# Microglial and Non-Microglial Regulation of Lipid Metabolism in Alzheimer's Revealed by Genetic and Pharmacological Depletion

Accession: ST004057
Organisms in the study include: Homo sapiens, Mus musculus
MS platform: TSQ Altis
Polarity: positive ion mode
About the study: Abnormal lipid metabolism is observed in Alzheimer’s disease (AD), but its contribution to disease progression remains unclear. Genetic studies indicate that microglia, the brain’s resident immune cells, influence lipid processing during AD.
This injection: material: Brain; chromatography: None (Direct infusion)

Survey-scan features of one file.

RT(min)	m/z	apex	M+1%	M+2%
0.66	938.0	3.9e5	-	-
0.66	730.1	3.9e5	-	-
0.66	957.6	3.8e5	-	-
0.66	656.4	3.7e5	-	-
0.66	644.7	3.6e5	-	-
0.66	954.8	3.5e5	93	-
0.66	643.2	3.4e5	-	-
0.67	864.5	1.0e6	80	-
0.67	752.5	6.1e5	-	-
0.67	586.3	4.6e5	-	-
0.67	537.9	4.5e5	-	-
0.67	555.4	4.4e5	-	-
0.67	596.6	4.2e5	-	-
0.67	593.0	3.9e5	-	-
0.67	889.6	3.5e5	-	-
0.68	556.8	5.9e5	-	-
0.68	576.1	3.5e5	-	-
0.68	731.9	3.4e5	-	-
0.69	550.2	1.9e6	55	-
0.69	553.3	9.7e5	-	-
0.69	578.5	3.8e5	-	-
0.69	617.0	6.7e5	-	-
0.69	884.3	4.0e5	-	-
0.69	844.8	3.6e5	-	-
0.69	907.8	3.4e5	-	-
0.70	987.9	5.0e5	-	-
0.70	710.7	4.9e5	-	-
0.70	986.3	4.7e5	67	-
0.70	533.7	4.7e5	-	-
0.70	536.3	4.4e5	-	-
0.70	513.1	4.3e5	-	-
0.70	944.2	3.9e5	-	-
0.70	690.2	3.6e5	-	-
0.70	585.7	3.5e5	-	-
0.71	688.3	7.6e5	-	-
0.71	687.4	6.7e5	-	-
0.71	852.5	5.4e5	-	-
0.71	713.4	3.6e5	-	-
0.71	727.1	3.5e5	-	-
0.71	666.9	3.3e5	-	-
0.72	636.1	7.2e5	-	-
0.72	635.3	4.1e5	-	-
0.72	912.4	3.9e5	-	-
0.72	673.9	3.5e5	-	-
0.73	571.3	7.5e5	-	-
0.73	575.7	5.4e5	-	-
0.73	777.3	4.5e5	-	-
0.73	717.3	4.3e5	-	-
0.73	934.5	4.2e5	-	-
0.73	822.9	3.4e5	-	-
0.74	515.2	6.1e5	-	-
0.74	525.7	5.9e5	-	-
0.74	594.3	5.7e5	-	-
0.74	751.4	5.5e5	-	-
0.74	878.4	4.4e5	-	-
0.74	678.4	4.3e5	-	-
0.74	671.4	3.9e5	-	-
0.74	536.7	3.5e5	-	-
0.74	568.6	3.3e5	-	-
0.74	556.4	6.2e5	-	-
0.74	561.4	5.8e5	-	-
0.74	605.3	5.7e5	-	-
0.74	920.5	5.0e5	-	-
0.74	919.5	4.3e5	-	-
0.74	599.7	4.2e5	-	-
0.74	939.5	4.0e5	-	-
0.74	904.2	3.9e5	74	-
0.74	959.6	3.9e5	-	-
0.74	949.3	3.7e5	-	-
0.74	515.7	3.3e5	-	-
0.74	971.2	3.3e5	83	-
0.75	696.5	2.7e6	-	-
0.75	582.7	4.9e5	-	-
0.75	557.2	4.6e5	-	-
0.75	699.4	4.3e5	-	-
0.75	598.8	4.0e5	-	-
0.75	990.9	3.7e5	-	-
0.76	663.4	4.9e5	-	-
0.76	588.1	4.4e5	-	-
0.76	714.6	4.4e5	-	-
0.76	948.6	4.4e5	-	-
0.77	600.3	4.8e5	-	-
0.77	657.0	4.4e5	-	-
0.77	983.9	3.6e5	-	-
0.77	510.0	3.4e5	-	-
0.78	531.7	4.8e5	-	-
0.78	981.4	3.4e5	-	-
0.79	562.2	1.2e6	-	-
0.79	564.2	7.7e5	-	-
0.79	533.2	4.6e5	-	-
0.79	528.3	4.6e5	-	-
0.79	646.4	4.4e5	-	-
0.79	512.7	4.3e5	-	-
0.79	882.0	3.7e5	-	-
0.79	942.7	3.6e5	-	-
0.79	738.1	7.3e5	-	-
0.79	884.2	7.1e5	-	-
0.79	883.5	5.6e5	-	-
0.79	886.5	5.3e5	-	-
0.79	557.7	5.3e5	-	-
0.79	805.0	4.9e5	-	-
0.79	804.1	4.6e5	-	-
0.79	885.6	4.6e5	-	-
0.79	541.1	3.6e5	-	-
0.79	585.3	3.4e5	-	-
0.80	516.3	4.8e5	-	-
0.80	751.7	4.3e5	-	-
0.80	599.1	4.3e5	-	-
0.80	962.7	4.2e5	-	-
0.80	541.4	3.8e5	-	-
0.80	602.1	3.6e5	-	-
0.80	851.2	3.6e5	-	-
0.80	604.9	3.6e5	-	-
0.80	944.0	3.5e5	-	-
0.80	825.9	3.4e5	-	-
0.81	843.5	5.2e5	-	-
0.81	676.4	4.5e5	-	-
0.81	888.4	4.2e5	-	-
0.81	578.1	3.6e5	-	-
0.81	604.1	3.4e5	-	-
0.82	624.3	5.9e5	-	-
0.82	532.7	4.9e5	-	-
0.82	560.8	4.8e5	-	-
0.82	709.4	4.2e5	-	-
0.82	860.0	4.1e5	-	-
0.82	856.7	3.5e5	-	-
0.82	925.5	3.3e5	85	-
0.83	559.8	6.0e5	-	-
0.83	537.7	5.2e5	-	-
0.83	897.6	4.7e5	-	-
0.83	522.2	4.3e5	-	-
0.83	533.5	4.2e5	-	-
0.83	987.8	4.0e5	-	-
0.83	698.7	4.0e5	-	-
0.83	837.9	4.0e5	-	-
0.83	894.1	3.9e5	-	-
0.83	889.4	3.9e5	-	-
0.83	703.1	3.8e5	-	-
0.83	686.1	3.8e5	-	-
0.83	971.7	3.4e5	-	-
0.84	915.5	9.2e5	-	-
0.84	916.4	8.6e5	-	-
0.84	555.7	6.8e5	-	-
0.84	570.4	6.7e5	-	-
0.84	800.7	6.7e5	-	-
0.84	568.7	4.5e5	-	-
0.84	956.6	3.6e5	-	-
0.84	896.2	3.5e5	-	-
0.84	732.4	6.5e5	56	-
0.84	558.8	5.7e5	-	-
0.84	580.5	5.6e5	-	-
0.84	715.4	3.9e5	-	-
0.84	688.0	3.4e5	-	-
0.85	628.3	5.3e5	-	-
0.85	593.4	5.3e5	-	-
0.85	977.5	4.6e5	-	-
0.85	535.3	4.5e5	-	-
0.85	708.5	4.4e5	-	-
0.85	687.0	4.4e5	-	-
0.85	719.1	3.3e5	-	-
0.86	668.6	7.4e5	-	-
0.86	603.1	6.8e5	-	-
0.86	962.1	4.7e5	-	-
0.86	564.5	4.5e5	-	-
0.86	936.6	4.2e5	-	-
0.86	894.5	4.1e5	-	-
0.86	989.6	4.0e5	-	-
0.86	862.9	3.5e5	-	-
0.87	582.6	4.8e5	-	-
0.87	945.0	4.5e5	-	-
0.87	748.5	4.4e5	-	-
0.87	985.5	3.3e5	-	-
0.88	640.3	5.5e5	-	-
0.88	534.7	4.8e5	-	-
0.88	691.0	4.5e5	-	-
0.88	584.9	4.3e5	-	-
0.88	959.5	4.1e5	-	-
0.88	531.1	4.1e5	-	-
0.88	879.5	4.0e5	-	-
0.88	540.1	3.7e5	-	-
0.88	905.5	3.5e5	-	-
0.88	713.7	3.5e5	-	-
0.88	857.7	3.4e5	-	-
0.89	754.4	1.7e6	-	-
0.89	509.2	1.0e6	-	-
0.89	513.3	7.0e5	-	-
0.89	870.5	4.6e5	-	-
0.89	560.4	4.4e5	-	-
0.89	859.5	4.1e5	-	-
0.89	581.9	3.9e5	-	-
0.89	901.0	3.6e5	-	-
0.89	933.5	3.6e5	-	-
0.89	906.3	3.6e5	-	-
0.89	984.8	3.3e5	-	-
0.90	575.3	1.5e6	44	-
0.90	554.4	6.7e5	-	-
0.90	544.1	5.0e5	-	-
0.90	613.0	4.8e5	-	-
0.90	686.5	4.3e5	-	-
0.90	577.6	4.3e5	-	-
